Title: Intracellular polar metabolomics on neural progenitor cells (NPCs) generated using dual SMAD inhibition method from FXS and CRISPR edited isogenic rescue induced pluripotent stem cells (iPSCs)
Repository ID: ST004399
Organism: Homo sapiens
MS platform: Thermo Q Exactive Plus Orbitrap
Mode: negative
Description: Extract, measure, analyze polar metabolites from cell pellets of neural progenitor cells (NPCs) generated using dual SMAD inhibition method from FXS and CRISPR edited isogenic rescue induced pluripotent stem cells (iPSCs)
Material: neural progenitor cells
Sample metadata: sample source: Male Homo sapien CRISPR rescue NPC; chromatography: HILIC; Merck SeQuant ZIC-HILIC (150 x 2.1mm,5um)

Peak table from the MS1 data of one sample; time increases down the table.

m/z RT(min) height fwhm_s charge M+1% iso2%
234.921 4.06 9.9e4 69 - - -
155.946 4.08 2.1e5 69 - - -
139.003 4.08 1.4e5 86 - - -
413.966 4.08 9.8e4 16 - - -
132.867 4.08 9.7e4 30 - - -
168.049 4.08 9.4e4 17 - - -
272.883 4.08 8.7e4 81 - - -
232.924 4.10 8.5e5 68 - - -
173.957 4.10 4.9e5 93 - - -
174.954 4.10 3.1e5 103 - - -
292.892 4.10 3.0e5 62 - - -
147.030 4.13 1.9e5 16 - - -
97.003 4.13 1.5e5 17 - - -
115.050 4.13 1.3e5 19 - - -
137.046 4.13 1.3e5 10 - - -
117.045 4.13 1.2e5 13 - - -
106.036 4.13 1.1e5 7 - - -
187.073 4.13 1.0e5 14 - - -
189.041 4.13 9.9e4 34 - - -
158.054 4.13 9.8e4 11 - - -
123.030 4.13 9.6e4 16 - - -
93.044 4.13 9.6e4 11 - - -
92.032 4.13 9.3e4 10 - - -
215.068 4.13 9.0e4 19 - - -
106.043 4.13 9.0e4 9 - - -
154.061 4.13 8.7e4 9 - - -
121.059 4.13 8.4e4 13 - - -
139.014 4.13 8.3e4 12 - - -
149.054 4.13 8.1e4 17 - - -
75.007 4.15 9.3e5 11 - - -
94.003 4.15 3.1e5 9 - - -
76.003 4.15 3.0e5 14 - - -
115.014 4.15 1.7e5 10 - - -
100.998 4.15 1.3e5 13 - - -
149.071 4.15 9.1e4 23 - - -
151.070 4.15 8.5e4 7 - - -
175.025 4.15 8.4e4 10 - - -
174.041 4.15 8.3e4 11 - - -
121.028 4.17 2.1e5 54 - - -
148.014 4.17 1.8e5 176 - - -
194.939 4.17 1.3e5 83 - - -
143.070 4.17 8.3e4 36 - - -
131.034 4.20 9.7e5 34 - - -
201.088 4.20 2.4e5 20 - - -
181.071 4.20 8.2e4 14 - - -
207.088 4.20 8.1e4 17 - - -
140.071 4.20 8.0e4 22 - - -
218.068 4.22 1.6e5 16 - - -
217.073 4.22 1.1e5 17 - - -
160.070 4.22 8.3e4 14 - - -
305.978 4.25 2.4e5 10 - - -
90.026 4.27 9.5e4 33 - - -
119.043 4.27 8.6e4 6 - - -
189.003 4.29 2.6e5 21 - - -
218.113 4.29 2.5e5 6 - - -
187.108 4.29 8.9e4 36 - - -
220.084 4.29 8.0e4 16 - - -
181.050 4.29 7.9e4 21 - - -
112.970 4.34 1.8e5 11 - - -
218.114 4.37 4.3e5 6 - - -
218.206 4.37 1.3e5 6 - - -
249.055 4.37 1.2e5 23 - - -
155.001 4.37 1.1e5 7 - - -
330.087 4.37 9.3e4 10 - - -
530.280 4.39 8.8e4 25 - - -
123.066 4.39 8.8e4 7 - - -
120.065 4.41 4.4e5 4 - - -
217.999 4.41 1.6e5 6 - - -
218.121 4.41 1.3e5 6 - - -
218.082 4.41 1.3e5 6 - - -
157.086 4.41 1.1e5 66 - - -
218.137 4.41 1.0e5 6 - - -
100.984 4.41 1.0e5 59 - - -
221.005 4.42 1.1e5 14 - - -
80.964 4.44 7.8e5 16 - - -
240.085 4.44 5.0e5 23 - - -
318.029 4.44 2.3e5 22 - - -
321.081 4.44 1.1e5 24 - - -
74.992 4.44 1.0e5 40 - - -
456.236 4.44 1.0e5 24 - - -
445.200 4.44 2.3e5 14 - - -
459.197 4.46 7.2e5 20 1 20 -
97.028 4.46 4.2e5 13 - - -
254.080 4.46 1.2e5 28 - - -
429.191 4.46 9.9e4 26 1 35 -
208.976 4.48 9.7e5 13 - - -
219.100 4.48 3.6e5 23 - - -
76.003 4.48 3.5e5 13 - - -
544.296 4.48 8.0e4 29 - - -
149.071 4.48 8.0e4 14 - - -
154.061 4.48 8.0e4 6 - - -
322.077 4.49 4.5e5 24 - - -
439.220 4.49 2.8e5 17 - - -
110.975 4.51 7.7e5 7 - - -
281.099 4.51 2.7e5 21 - - -
400.055 4.51 2.2e5 22 1 18 -
115.050 4.51 1.4e5 16 - - -
96.044 4.51 1.2e5 89 - - -
309.113 4.51 1.2e5 21 1 14 9
189.041 4.51 1.0e5 20 - - -
143.070 4.51 9.7e4 7 - - -
123.030 4.51 9.3e4 11 - - -
172.051 4.51 9.0e4 7 - - -
137.071 4.51 9.0e4 11 - - -
218.130 4.51 8.8e4 6 - - -
82.953 4.53 4.5e5 6 - - -
218.069 4.53 1.7e5 21 - - -
262.067 4.53 1.0e5 25 - - -
213.078 4.53 9.0e4 16 - - -
96.968 4.53 8.7e4 34 - - -
218.114 4.56 6.0e5 14 - - -
221.111 4.56 1.2e5 19 - - -
278.070 4.56 1.0e5 23 - - -
246.099 4.56 9.0e4 89 - - -
251.079 4.58 2.5e5 17 1 15 -
243.081 4.58 2.5e5 19 - - -
84.950 4.58 2.3e5 11 - - -
452.036 4.58 1.1e5 37 - - -
153.066 4.58 8.9e4 9 - - -
135.030 4.60 3.4e5 17 - - -
84.027 4.60 1.5e5 11 - - -
170.046 4.60 1.2e5 6 - - -
84.019 4.60 1.1e5 7 - - -
93.045 4.60 1.1e5 21 - - -
180.041 4.60 1.0e5 19 - - -
178.073 4.60 9.4e4 24 - - -
131.053 4.60 8.2e4 13 - - -
139.003 4.63 1.4e5 29 - - -
103.998 4.63 1.0e5 56 - - -
91.029 4.65 8.9e5 4 - - -
148.006 4.65 4.2e5 19 - - -
217.999 4.65 1.2e5 7 - - -
157.013 4.67 1.1e5 33 - - -
103.002 4.70 1.2e5 23 - - -
435.199 4.70 1.0e5 13 1 16 -
181.050 4.72 6.2e5 19 - - -
470.046 4.72 3.8e5 35 1 23 -
143.070 4.72 9.6e4 54 - - -
462.174 4.75 1.3e5 10 1 21 -
79.029 4.75 9.5e4 9 - - -
123.067 4.75 9.0e4 6 - - -
167.034 4.75 8.7e4 13 - - -
117.055 4.75 8.0e4 11 - - -
190.072 4.77 7.6e5 19 - - -
144.029 4.77 4.8e5 23 - - -
135.030 4.77 3.3e5 13 - - -
76.003 4.77 3.1e5 7 - - -
137.046 4.77 1.5e5 6 - - -
97.003 4.77 1.2e5 9 - - -
84.019 4.77 1.2e5 6 - - -
180.077 4.77 9.8e4 20 - - -
94.040 4.77 9.1e4 11 - - -
137.071 4.77 8.7e4 31 - - -
123.030 4.77 8.6e4 11 - - -
178.017 4.79 5.4e5 17 - - -
180.066 4.79 1.4e5 13 - - -
80.964 4.82 7.5e5 21 - - -
243.062 4.82 3.2e5 15 1 7 -
144.066 4.82 1.8e5 37 - - -
166.017 4.82 1.7e5 41 - - -
100.984 4.82 1.2e5 9 - - -
133.991 4.82 9.8e4 33 - - -
338.037 4.84 9.5e5 13 1 11 1
94.989 4.84 7.5e5 16 - - -
147.044 4.84 4.5e5 13 - - -
140.071 4.84 1.2e5 47 - - -
185.111 4.84 8.9e4 13 - - -
408.142 4.85 1.1e5 11 1 19 -
120.065 4.86 5.9e5 40 - - -
192.066 4.86 8.8e4 13 - - -
351.133 4.89 2.3e5 13 - - -
104.024 4.89 1.4e5 16 - - -
217.073 4.89 1.1e5 24 - - -
279.039 4.89 1.1e5 13 - - -
268.956 4.89 9.8e4 13 - - -
149.071 4.89 9.7e4 14 - - -
220.084 4.89 8.5e4 9 - - -
416.015 4.89 8.4e4 11 1 16 -
192.087 4.91 6.1e5 34 - - -
213.078 4.91 1.4e5 26 - - -
215.093 4.91 1.1e5 30 - - -
164.065 4.91 1.1e5 19 - - -
119.043 4.91 1.1e5 19 - - -
189.089 4.91 8.8e4 6 - - -
231.100 4.91 8.4e4 14 - - -
153.066 4.91 8.4e4 9 - - -
229.072 4.91 8.2e4 31 - - -
152.001 4.94 3.2e5 43 - - -
195.905 4.94 9.7e4 36 - - -
80.964 4.96 7.4e5 30 - - -
97.028 4.96 4.2e5 50 - - -
156.943 4.98 2.2e5 29 - - -
288.909 4.98 8.9e4 21 - - -
116.927 5.01 4.8e5 46 - - -
250.039 5.01 4.1e5 18 - - -
71.012 5.01 3.5e5 37 - - -
233.924 5.01 2.4e5 24 - - -
234.921 5.01 1.6e5 26 - - -
288.120 5.01 8.9e4 20 - - -
108.019 5.03 8.1e5 7 - - -
81.044 5.03 7.9e5 29 - - -
110.035 5.03 7.8e5 9 - - -
85.028 5.03 5.2e5 61 - - -
135.030 5.03 4.6e5 11 - - -
196.062 5.03 3.2e5 7 - - -
211.073 5.03 2.4e5 7 - - -
194.939 5.03 2.3e5 32 - - -
191.093 5.03 2.3e5 26 - - -
147.030 5.03 2.3e5 16 - - -
177.041 5.03 2.2e5 7 - - -
199.062 5.03 2.2e5 9 - - -
97.003 5.03 2.2e5 6 - - -
230.104 5.03 2.1e5 3 - - -
188.093 5.03 2.0e5 7 - - -
142.040 5.03 1.9e5 20 - - -
226.073 5.03 1.8e5 4 - - -
98.035 5.03 1.8e5 9 - - -
176.046 5.03 1.8e5 19 - - -
79.029 5.03 1.7e5 4 - - -
100.998 5.03 1.7e5 6 - - -
94.040 5.03 1.7e5 9 - - -
224.094 5.03 1.7e5 9 - - -
223.073 5.03 1.6e5 6 - - -
72.992 5.03 1.6e5 74 - - -
182.046 5.03 1.5e5 23 - - -
189.041 5.03 1.3e5 13 - - -
158.054 5.03 1.3e5 7 - - -
123.030 5.03 1.3e5 6 - - -
251.106 5.03 1.3e5 13 - - -
192.077 5.03 1.2e5 6 - - -
197.083 5.03 1.2e5 7 - - -
136.014 5.03 1.2e5 10 - - -
165.041 5.03 1.2e5 26 - - -
212.057 5.03 1.1e5 30 - - -
267.100 5.03 1.1e5 5 - - -
152.034 5.03 1.1e5 14 - - -
190.061 5.03 1.1e5 6 - - -
93.044 5.03 1.1e5 17 - - -
134.972 5.03 1.0e5 14 - - -
117.045 5.03 1.0e5 7 - - -
167.045 5.03 1.0e5 7 - - -
178.072 5.03 9.8e4 13 - - -
103.998 5.03 9.5e4 20 - - -
175.024 5.03 9.5e4 26 - - -
155.045 5.03 9.5e4 29 - - -
125.071 5.03 9.2e4 6 - - -
168.041 5.03 9.2e4 6 - - -
111.044 5.03 9.1e4 7 - - -
215.057 5.03 8.4e4 13 - - -
116.034 5.06 7.6e5 17 - - -
96.976 5.06 6.1e5 40 - - -
129.018 5.06 6.1e5 33 - - -
267.066 5.06 2.2e5 23 - - -
218.068 5.06 1.5e5 7 - - -
222.044 5.06 1.5e5 16 1 7 -
370.869 5.06 1.4e5 26 1 20 -
334.027 5.06 1.2e5 13 - - -
310.902 5.08 4.2e5 22 - - -
139.006 5.08 2.0e5 43 - - -
156.962 5.08 1.7e5 13 - - -
210.931 5.08 1.4e5 23 - - -
412.004 5.08 1.4e5 13 1 14 8
293.891 5.08 1.3e5 22 1 8 9
139.003 5.08 1.1e5 24 - - -
126.055 5.08 1.0e5 30 - - -
103.002 5.08 9.3e4 7 - - -
271.975 5.08 8.8e4 11 - - -
199.037 5.10 8.1e5 16 - - -
292.892 5.10 6.6e5 24 - - -
133.051 5.10 4.9e5 6 - - -
88.996 5.10 3.0e5 7 - - -
154.050 5.10 2.0e5 24 - - -
226.083 5.10 1.9e5 16 - - -
311.902 5.10 1.0e5 21 - - -
153.055 5.10 9.0e4 10 - - -
129.018 5.13 6.4e5 4 - - -
174.954 5.13 4.8e5 29 - - -
71.012 5.13 4.8e5 10 - - -
89.050 5.13 3.5e5 7 - - -
89.014 5.13 2.7e5 6 - - -
208.934 5.13 2.7e5 24 - - -
191.049 5.13 1.5e5 9 - - -
286.912 5.13 1.5e5 20 - - -
294.888 5.13 1.1e5 21 - - -
287.990 5.13 9.5e4 11 - - -
89.020 5.15 8.5e5 7 - - -
173.957 5.15 7.6e5 29 1 17 -
186.045 5.15 7.4e5 11 - - -
170.996 5.15 5.1e5 39 - - -
288.986 5.15 4.4e5 10 - - -
162.022 5.15 4.0e5 13 - - -
155.946 5.15 3.0e5 27 - - -
89.015 5.15 3.0e5 9 - - -
192.997 5.15 1.6e5 11 - - -
94.976 5.15 1.2e5 13 - - -
336.899 5.15 9.7e4 33 1 33 10
185.111 5.15 9.1e4 7 - - -
140.967 5.15 8.2e4 10 - - -
270.976 5.16 6.8e5 10 - - -
221.012 5.16 5.6e5 10 1 6 2
269.979 5.16 1.8e5 10 - - -
96.976 5.18 5.9e5 10 - - -
251.071 5.18 4.3e5 13 - - -
121.028 5.18 2.0e5 44 - - -
335.989 5.18 1.4e5 10 1 7 -
320.011 5.18 1.0e5 8 - - -
217.035 5.18 8.6e4 11 - - -
272.884 5.18 7.9e4 39 - - -
87.007 5.20 1.0e6 47 - - -
133.051 5.20 7.4e5 6 - - -
129.018 5.20 6.6e5 7 - - -
155.035 5.20 1.4e5 19 - - -
132.019 5.20 1.4e5 19 - - -
158.071 5.20 1.4e5 16 - - -
191.093 5.20 1.2e5 17 - - -
406.903 5.20 1.2e5 42 1 21 -
100.984 5.20 1.1e5 27 - - -
176.046 5.20 1.0e5 17 - - -
108.032 5.20 9.2e4 11 - - -
153.066 5.20 8.3e4 11 - - -
76.003 5.22 2.8e5 6 - - -
97.039 5.22 2.2e5 10 - - -
94.003 5.22 2.0e5 9 - - -
120.019 5.22 1.9e5 16 - - -
104.024 5.22 1.6e5 6 - - -
304.053 5.22 1.5e5 10 - - -
118.003 5.22 1.3e5 13 - - -
218.068 5.22 1.1e5 7 - - -
201.089 5.22 1.1e5 16 - - -
84.027 5.22 1.1e5 7 - - -
110.043 5.22 1.0e5 10 - - -
182.046 5.22 9.8e4 17 - - -
213.077 5.22 9.2e4 16 - - -
215.093 5.22 8.9e4 10 - - -
96.044 5.22 8.8e4 9 - - -
122.071 5.22 8.0e4 6 - - -
96.968 5.25 1.0e5 41 - - -
162.030 5.25 9.6e4 17 - - -
111.044 5.25 8.5e4 9 - - -
126.018 5.27 9.2e4 17 - - -
116.070 5.27 8.9e4 17 - - -
146.965 5.29 9.4e5 9 - - -
133.051 5.29 6.0e5 6 - - -
391.909 5.29 1.5e5 9 1 31 13
314.931 5.29 1.3e5 9 - - -
158.035 5.29 1.2e5 16 - - -
236.953 5.29 9.6e4 7 - - -
149.035 5.29 9.1e4 17 - - -
176.082 5.29 8.6e4 11 - - -
315.928 5.29 8.0e4 9 - - -
313.931 5.30 7.0e5 10 - - -
235.953 5.32 6.7e5 10 - - -
181.071 5.32 8.9e4 23 - - -
322.069 5.32 3.3e5 9 1 7 -
90.970 5.34 1.5e5 54 - - -
567.012 5.35 8.8e4 6 - - -
209.948 5.37 5.5e5 6 - - -
489.034 5.37 4.6e5 5 1 23 15
154.086 5.37 8.2e4 19 - - -
131.035 5.39 7.0e5 10 - - -
133.051 5.39 5.9e5 6 - - -
89.026 5.39 2.2e5 7 - - -
114.935 5.39 1.0e5 13 - - -
96.044 5.39 9.2e4 6 - - -
151.062 5.39 9.0e4 10 - - -
419.043 5.39 8.5e4 7 - - -
94.982 5.41 1.1e5 7 - - -
94.992 5.41 8.1e4 9 - - -
113.023 5.44 8.9e5 176 - - -
122.975 5.44 7.7e5 7 - - -
74.992 5.44 1.2e5 49 - - -
185.111 5.46 1.3e5 8 - - -
513.146 5.49 4.3e5 9 1 22 -
275.048 5.49 2.1e5 28 - - -
109.028 5.51 1.7e5 6 - - -
123.901 5.51 1.6e5 144 - - -
435.175 5.51 3.7e5 14 - - -
237.111 5.53 7.6e5 15 - - -
237.064 5.53 6.8e5 15 - - -
236.977 5.53 5.8e5 4 - - -
448.180 5.53 4.2e5 15 - - -
237.053 5.53 3.4e5 7 - - -
79.953 5.53 3.2e5 14 - - -
97.180 5.53 1.4e5 8 - - -
237.048 5.54 3.2e5 9 - - -
237.061 5.54 2.5e5 6 - - -
579.208 5.54 1.7e5 12 - - -
82.040 5.55 9.8e5 7 - - -
237.068 5.55 9.4e5 5 - - -
95.024 5.55 7.9e5 6 - - -
125.034 5.55 6.5e5 7 - - -
114.018 5.55 5.1e5 7 - - -
190.073 5.55 4.7e5 6 - - -
100.039 5.55 4.6e5 8 - - -
133.040 5.55 4.4e5 8 - - -
97.039 5.55 4.3e5 6 - - -
119.060 5.55 4.0e5 4 - - -
108.038 5.55 3.8e5 6 - - -
158.046 5.55 3.7e5 7 - - -
152.045 5.55 3.3e5 7 - - -
